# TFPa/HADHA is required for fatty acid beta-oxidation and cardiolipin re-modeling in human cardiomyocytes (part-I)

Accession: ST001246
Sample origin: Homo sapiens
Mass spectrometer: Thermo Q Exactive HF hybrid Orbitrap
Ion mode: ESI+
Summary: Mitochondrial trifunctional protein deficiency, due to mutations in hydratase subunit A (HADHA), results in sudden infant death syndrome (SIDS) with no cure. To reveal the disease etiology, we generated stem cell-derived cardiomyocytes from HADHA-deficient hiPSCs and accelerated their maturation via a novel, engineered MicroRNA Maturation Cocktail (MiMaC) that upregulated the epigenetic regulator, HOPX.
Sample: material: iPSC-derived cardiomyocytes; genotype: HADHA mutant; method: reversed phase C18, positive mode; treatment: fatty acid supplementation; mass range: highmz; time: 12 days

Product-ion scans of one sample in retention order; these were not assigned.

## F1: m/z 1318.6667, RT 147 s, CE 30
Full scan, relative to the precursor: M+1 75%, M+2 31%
<mass_to_charge>637.3059 682.3624 581.2414 525.1781 304.1894 304.2289 1168.3384 351.2375 115.0697</mass_to_charge>
<abundance>100 92 84 63 25 22 13 13 10</abundance>

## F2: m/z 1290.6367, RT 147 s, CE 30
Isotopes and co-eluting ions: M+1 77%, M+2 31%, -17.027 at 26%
<mass_to_charge>637.3046 581.2426 525.1817 393.0863 337.0228 469.1155 304.2218</mass_to_charge>
<abundance>100 73 29 14 13 6 4</abundance>

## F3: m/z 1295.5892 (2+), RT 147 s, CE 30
<mass_to_charge>659.2872 73.2507 660.2906</mass_to_charge>
<abundance>100 3 3</abundance>

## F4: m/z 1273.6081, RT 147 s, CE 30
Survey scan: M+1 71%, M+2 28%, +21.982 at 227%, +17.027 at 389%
<mass_to_charge>581.2426 637.3047 525.1801 337.0234 393.0859 469.1179 304.2123 147.1169 83.0492 239.0468</mass_to_charge>
<abundance>100 84 44 24 21 9 7 6 5 4</abundance>

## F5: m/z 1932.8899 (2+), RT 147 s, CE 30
<mass_to_charge>659.2872 660.2903 73.2507</mass_to_charge>
<abundance>100 45 3</abundance>

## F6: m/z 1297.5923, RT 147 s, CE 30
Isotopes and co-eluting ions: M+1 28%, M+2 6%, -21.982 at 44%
<mass_to_charge>660.2905 659.2869 661.2939</mass_to_charge>
<abundance>100 67 51</abundance>

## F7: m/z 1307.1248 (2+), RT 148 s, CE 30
<mass_to_charge>659.2872 660.2901 682.3627 637.3040 581.2421 683.3602</mass_to_charge>
<abundance>100 29 14 10 9 4</abundance>

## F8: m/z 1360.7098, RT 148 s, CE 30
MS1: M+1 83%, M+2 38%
<mass_to_charge>88.1121 304.2225 659.2819 660.2904</mass_to_charge>
<abundance>100 9 9 5</abundance>

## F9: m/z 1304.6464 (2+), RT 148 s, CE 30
<mass_to_charge>637.3050 581.2432 682.3652 638.3090 525.1810 582.2436 304.2004 683.3600 713.0964 393.0851</mass_to_charge>
<abundance>100 58 29 27 15 14 11 7 4 4</abundance>

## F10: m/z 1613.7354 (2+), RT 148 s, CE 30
<mass_to_charge>659.2869 660.2922 73.2507</mass_to_charge>
<abundance>100 21 5</abundance>

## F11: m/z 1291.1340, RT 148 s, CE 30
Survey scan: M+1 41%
<mass_to_charge>637.3052 581.2427 638.3084 525.1803 582.2471 337.0239 393.0865 469.1189 526.1819</mass_to_charge>
<abundance>100 77 29 27 18 13 12 5 5</abundance>

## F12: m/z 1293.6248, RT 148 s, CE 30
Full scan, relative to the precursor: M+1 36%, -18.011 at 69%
<mass_to_charge>659.2870 637.3028 581.2415 638.3087 660.2868 582.2464 639.3104 525.1767 583.2496 393.0879</mass_to_charge>
<abundance>100 62 48 32 27 25 22 22 13 13</abundance>

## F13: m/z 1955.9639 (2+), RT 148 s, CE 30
<mass_to_charge>682.3615 683.3645 659.2875 637.3014 304.2106 581.2419 525.1800 660.2969 638.3085 91.4487</mass_to_charge>
<abundance>100 56 37 33 30 30 11 8 7 6</abundance>

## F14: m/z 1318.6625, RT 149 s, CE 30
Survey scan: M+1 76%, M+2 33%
<mass_to_charge>637.3044 682.3635 581.2417 525.1792 393.0853 337.0233 304.1902 304.2317 713.1656 307.8108</mass_to_charge>
<abundance>100 98 86 27 16 15 15 8 5 4</abundance>

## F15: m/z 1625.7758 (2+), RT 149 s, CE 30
<mass_to_charge>659.2856 304.2175 660.2914 1632.5793 1469.9865 435.5561 682.3577 238.4919 128.0638 76.0964</mass_to_charge>
<abundance>100 42 16 12 10 10 10 10 9 9</abundance>

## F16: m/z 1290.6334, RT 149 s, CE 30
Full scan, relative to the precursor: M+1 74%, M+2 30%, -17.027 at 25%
<mass_to_charge>637.3050 581.2427 525.1807 337.0253 393.0871 469.1157 304.2233</mass_to_charge>
<abundance>100 61 24 11 10 6 4</abundance>

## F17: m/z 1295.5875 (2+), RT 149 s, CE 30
<mass_to_charge>659.2872 304.1951 73.2511</mass_to_charge>
<abundance>100 4 3</abundance>

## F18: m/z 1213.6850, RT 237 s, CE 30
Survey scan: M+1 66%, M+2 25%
<mass_to_charge>336.0664 1213.6777 900.5990 132.9870 1195.6584 304.2155 226.0690</mass_to_charge>
<abundance>100 68 34 12 11 9 7</abundance>

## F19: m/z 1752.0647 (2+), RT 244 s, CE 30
<mass_to_charge>884.6071 885.6102 1175.6992 1176.7073 304.2177 1177.7145 886.6125 1131.7134</mass_to_charge>
<abundance>100 53 37 30 10 5 4 3</abundance>

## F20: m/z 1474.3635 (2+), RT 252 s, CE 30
<mass_to_charge>304.2234 86.0964 136.0760 360.1567 1302.2974 217.1366 1490.0669 670.4234 245.1300 777.7824</mass_to_charge>
<abundance>100 80 59 47 45 40 40 39 38 37</abundance>

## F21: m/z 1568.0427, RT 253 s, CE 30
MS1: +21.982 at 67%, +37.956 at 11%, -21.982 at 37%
<mass_to_charge>795.5142 459.2477 457.2318 120.9659 337.2732 339.2885 304.1949 359.2564 713.1394 1192.0388</mass_to_charge>
<abundance>100 75 63 52 50 49 32 11 10 9</abundance>

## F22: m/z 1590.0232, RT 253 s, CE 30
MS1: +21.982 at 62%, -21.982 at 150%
<mass_to_charge>817.4968 124.9378 481.2289 463.2173 461.2038 479.2153 304.2281</mass_to_charge>
<abundance>100 11 9 9 8 6 5</abundance>

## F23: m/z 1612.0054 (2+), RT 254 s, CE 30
<mass_to_charge>817.4968 1612.0000 304.1990 481.2279 461.2052 463.2172 479.2126 2347.6077 3125.8625 124.9379</mass_to_charge>
<abundance>100 40 19 16 8 8 6 5 5 5</abundance>

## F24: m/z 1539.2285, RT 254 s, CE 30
<mass_to_charge>304.1933 370.1831 304.2305 86.0964 70.0655 257.0947 483.2615 282.1748 501.1155 1074.7430</mass_to_charge>
<abundance>100 98 58 58 55 54 48 38 35 35</abundance>

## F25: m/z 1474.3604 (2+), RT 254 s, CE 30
<mass_to_charge>304.2181 86.0963 2510.9373 1169.6423 997.4064 96.0566 919.7810 152.4056 86.4123 155.1428</mass_to_charge>
<abundance>100 38 33 33 29 27 26 24 24 24</abundance>

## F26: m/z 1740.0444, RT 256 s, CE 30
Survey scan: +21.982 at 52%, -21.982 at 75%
<mass_to_charge>283.0190 882.5176 881.5157 621.4880 622.4901 304.1960 284.0222 203.0535 95.0859 713.8767</mass_to_charge>
<abundance>100 39 34 14 12 9 9 4 4 4</abundance>

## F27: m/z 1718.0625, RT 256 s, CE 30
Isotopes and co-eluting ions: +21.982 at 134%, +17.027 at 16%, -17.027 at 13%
<mass_to_charge>599.5037 313.2740 95.0854 81.0696 91.0540 119.0852 304.1916 79.0543 304.2292 85.1010</mass_to_charge>
<abundance>100 37 9 7 7 6 4 4 3 3</abundance>

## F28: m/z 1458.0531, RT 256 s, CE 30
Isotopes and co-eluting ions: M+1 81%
<mass_to_charge>184.0734 86.0965 754.5386 704.5251 124.9997 304.2047</mass_to_charge>
<abundance>100 12 9 8 6 5</abundance>

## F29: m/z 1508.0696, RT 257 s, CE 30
<mass_to_charge>184.0734 754.5378 86.0964 1508.0475 124.9998 304.1932</mass_to_charge>
<abundance>100 27 10 6 5 5</abundance>

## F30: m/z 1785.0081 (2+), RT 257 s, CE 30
<mass_to_charge>286.9902 903.5014 904.5024 304.1924 304.2338 287.9946 2469.5808 119.5840 614.8560 174.3174</mass_to_charge>
<abundance>100 33 31 9 6 6 4 4 4 4</abundance>

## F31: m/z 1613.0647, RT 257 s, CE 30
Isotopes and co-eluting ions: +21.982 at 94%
<mass_to_charge>184.0733 304.1939 754.5338 86.0964 713.5424 466.9034 382.6736 648.5812 103.5203 75.0278</mass_to_charge>
<abundance>100 26 9 7 6 6 5 5 5 5</abundance>

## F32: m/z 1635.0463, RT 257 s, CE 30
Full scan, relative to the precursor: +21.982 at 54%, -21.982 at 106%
<mass_to_charge>776.5222 304.2137 717.4412 593.4524 146.9818 612.0863 387.1765 553.0645 86.0964 261.6043</mass_to_charge>
<abundance>100 43 38 33 31 10 9 8 8 8</abundance>

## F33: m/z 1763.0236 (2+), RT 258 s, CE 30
<mass_to_charge>286.9902 903.4967 904.5001 304.2096 283.0193 287.9940 599.5057 305.0005</mass_to_charge>
<abundance>100 67 58 12 9 8 3 3</abundance>

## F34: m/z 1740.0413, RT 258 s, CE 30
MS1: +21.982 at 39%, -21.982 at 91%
<mass_to_charge>283.0189 881.5155 621.4838 313.2740 599.5020 265.0084 203.0522 286.9894 304.2239</mass_to_charge>
<abundance>100 65 26 7 6 6 5 5 3</abundance>

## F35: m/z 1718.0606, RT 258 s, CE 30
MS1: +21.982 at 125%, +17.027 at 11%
<mass_to_charge>599.5029 313.2737 95.0854 91.0543 283.0195 81.0698 304.2163 93.0700 119.0857 71.0856</mass_to_charge>
<abundance>100 40 14 11 11 11 10 7 7 7</abundance>

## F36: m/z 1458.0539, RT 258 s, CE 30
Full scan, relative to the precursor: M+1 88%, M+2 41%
<mass_to_charge>184.0734 704.5243 754.5417 86.0964 1458.0537 125.0001 304.2106</mass_to_charge>
<abundance>100 12 11 9 7 6 5</abundance>

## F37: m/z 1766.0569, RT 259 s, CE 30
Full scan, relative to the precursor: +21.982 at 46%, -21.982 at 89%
<mass_to_charge>283.0187 907.5309 881.5173 647.4987 621.4828 286.9904 304.2001 625.5222</mass_to_charge>
<abundance>100 32 29 13 12 10 8 4</abundance>

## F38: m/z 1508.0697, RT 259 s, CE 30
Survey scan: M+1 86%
<mass_to_charge>184.0735 754.5380 86.0967 125.0002 304.2266</mass_to_charge>
<abundance>100 15 11 6 5</abundance>

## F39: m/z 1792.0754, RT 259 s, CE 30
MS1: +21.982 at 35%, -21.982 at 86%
<mass_to_charge>283.0192 908.5351 907.5312 647.5009 648.5013 339.2890 284.0227 304.1960 203.0525</mass_to_charge>
<abundance>100 38 38 18 11 7 6 6 6</abundance>

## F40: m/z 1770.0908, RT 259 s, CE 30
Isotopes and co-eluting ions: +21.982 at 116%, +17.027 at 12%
<mass_to_charge>625.5187 339.2892 95.0855 81.0699 91.0541 93.0699 119.0860 79.0541 107.0855 121.1013</mass_to_charge>
<abundance>100 35 15 12 12 11 8 8 7 7</abundance>

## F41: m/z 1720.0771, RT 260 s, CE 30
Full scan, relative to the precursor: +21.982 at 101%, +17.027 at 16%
<mass_to_charge>575.5032 576.5078 626.5235 625.5208 81.0698 339.2905 95.0855 109.1014 304.2269 83.0855</mass_to_charge>
<abundance>100 68 61 59 39 30 29 26 23 21</abundance>

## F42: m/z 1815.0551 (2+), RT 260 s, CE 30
<mass_to_charge>286.9904 929.5129 930.5154 283.0212 625.5152 287.9933 305.0006 907.5182 304.1902</mass_to_charge>
<abundance>100 63 62 13 9 4 4 4 4</abundance>

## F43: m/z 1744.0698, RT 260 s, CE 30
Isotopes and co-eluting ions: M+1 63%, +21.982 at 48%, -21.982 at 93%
<mass_to_charge>283.0196 625.5164 599.5032 908.5264 909.5308 304.2292 304.1886 284.0210 339.2884 713.8376</mass_to_charge>
<abundance>100 44 37 24 19 15 15 10 9 8</abundance>

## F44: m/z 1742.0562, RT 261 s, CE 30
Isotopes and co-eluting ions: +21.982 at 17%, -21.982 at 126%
<mass_to_charge>283.0189 907.5356 857.5113 647.4972 304.2202 265.0093 713.9070 575.4938 625.5226 203.0534</mass_to_charge>
<abundance>100 42 27 15 14 4 4 3 3 3</abundance>

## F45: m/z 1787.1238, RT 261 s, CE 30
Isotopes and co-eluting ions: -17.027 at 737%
<mass_to_charge>625.5191 626.5222 339.2888 81.0697 304.2186 95.0855 91.0542 340.2931 105.0696 286.9892</mass_to_charge>
<abundance>100 78 43 14 13 11 10 7 6 6</abundance>

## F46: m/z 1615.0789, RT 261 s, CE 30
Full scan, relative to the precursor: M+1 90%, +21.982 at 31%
<mass_to_charge>184.0734 730.5320 304.2027 613.3441 1230.0273 711.9012 139.0779 442.8593 858.1254 85.8841</mass_to_charge>
<abundance>100 24 19 5 5 4 4 4 4 4</abundance>

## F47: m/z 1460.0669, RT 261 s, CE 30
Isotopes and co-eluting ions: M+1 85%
<mass_to_charge>184.0734 730.5356 86.0965 304.2013 1460.0509</mass_to_charge>
<abundance>100 20 12 6 5</abundance>

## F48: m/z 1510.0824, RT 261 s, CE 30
<mass_to_charge>184.0734 730.5381 780.5532 86.0963 125.0002</mass_to_charge>
<abundance>100 10 8 8 6</abundance>

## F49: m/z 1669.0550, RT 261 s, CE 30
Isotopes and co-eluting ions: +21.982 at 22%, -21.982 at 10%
<mass_to_charge>599.5015 600.5075 575.5029 304.2184 313.2735 81.0700 710.7755 1566.7245 109.1011 160.1291</mass_to_charge>
<abundance>100 73 39 36 30 12 11 10 9 9</abundance>

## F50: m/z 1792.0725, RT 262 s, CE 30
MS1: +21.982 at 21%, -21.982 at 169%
<mass_to_charge>283.0190 908.5337 907.5303 647.5021 648.5044 284.0222 339.2896 203.0527 625.5167 95.0855</mass_to_charge>
<abundance>100 47 44 15 10 7 5 5 4 4</abundance>

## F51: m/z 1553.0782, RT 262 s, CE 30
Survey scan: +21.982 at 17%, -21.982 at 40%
<mass_to_charge>184.0732 730.5355 304.2202 86.0964 710.7985 1130.7262 1051.1375 687.4766 73.4669 120.7295</mass_to_charge>
<abundance>100 14 13 6 6 4 4 4 4 4</abundance>

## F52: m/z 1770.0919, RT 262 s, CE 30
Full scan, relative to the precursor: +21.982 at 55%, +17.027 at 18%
<mass_to_charge>625.5190 626.5224 339.2896 95.0856 81.0699 91.0543 340.2927 93.0700 79.0543 121.1012</mass_to_charge>
<abundance>100 72 55 22 19 17 15 14 13 12</abundance>

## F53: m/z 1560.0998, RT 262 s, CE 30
<mass_to_charge>184.0734 780.5553 86.0964 304.1996 730.5355 125.0001 830.5632</mass_to_charge>
<abundance>100 14 11 7 5 5 5</abundance>

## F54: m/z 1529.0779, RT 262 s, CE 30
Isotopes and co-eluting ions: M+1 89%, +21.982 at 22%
<mass_to_charge>184.0732 304.2213 256.4814 1141.7738 86.0966 157.4686 71.4692</mass_to_charge>
<abundance>100 22 7 7 6 6 6</abundance>

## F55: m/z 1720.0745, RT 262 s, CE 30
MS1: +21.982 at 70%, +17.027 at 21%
<mass_to_charge>575.5019 625.5193 339.2900 304.2243 81.0701 95.0858 83.0857 304.1816 713.5317 121.1010</mass_to_charge>
<abundance>100 74 36 29 27 24 14 13 10 8</abundance>

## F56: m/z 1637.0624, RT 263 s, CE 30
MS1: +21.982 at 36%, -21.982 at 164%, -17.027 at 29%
<mass_to_charge>752.5170 146.9820 304.2227 753.5202 569.4512 713.7093 86.0965 694.4514 570.4576 1040.4668</mass_to_charge>
<abundance>100 76 70 65 48 23 20 20 17 16</abundance>

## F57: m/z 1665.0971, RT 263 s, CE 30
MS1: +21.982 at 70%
<mass_to_charge>184.0736 304.2281 710.7727 1566.5795 86.0962 818.2675 104.4542 73.7058 97.6449</mass_to_charge>
<abundance>100 18 9 7 7 7 6 5 5</abundance>

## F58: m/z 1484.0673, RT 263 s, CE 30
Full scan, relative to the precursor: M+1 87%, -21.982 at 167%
<mass_to_charge>184.0733 754.5272 780.5504 86.0965 704.5223 304.2286 730.5286 1484.0496 304.1889</mass_to_charge>
<abundance>100 8 8 7 7 5 4 4 3</abundance>

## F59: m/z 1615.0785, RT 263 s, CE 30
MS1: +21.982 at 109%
<mass_to_charge>184.0729 304.2126 713.2745 1450.0151 1151.1790 559.8063 239.1842 611.8574 1120.3428 1558.7197</mass_to_charge>
<abundance>100 58 20 12 11 11 11 11 11 10</abundance>

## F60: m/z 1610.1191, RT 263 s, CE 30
<mass_to_charge>184.0734 304.2184 86.0967 780.5524 830.5635 710.7823 183.6456 1596.4506 122.2947 287.1045</mass_to_charge>
<abundance>100 18 17 16 14 5 4 4 4 4</abundance>
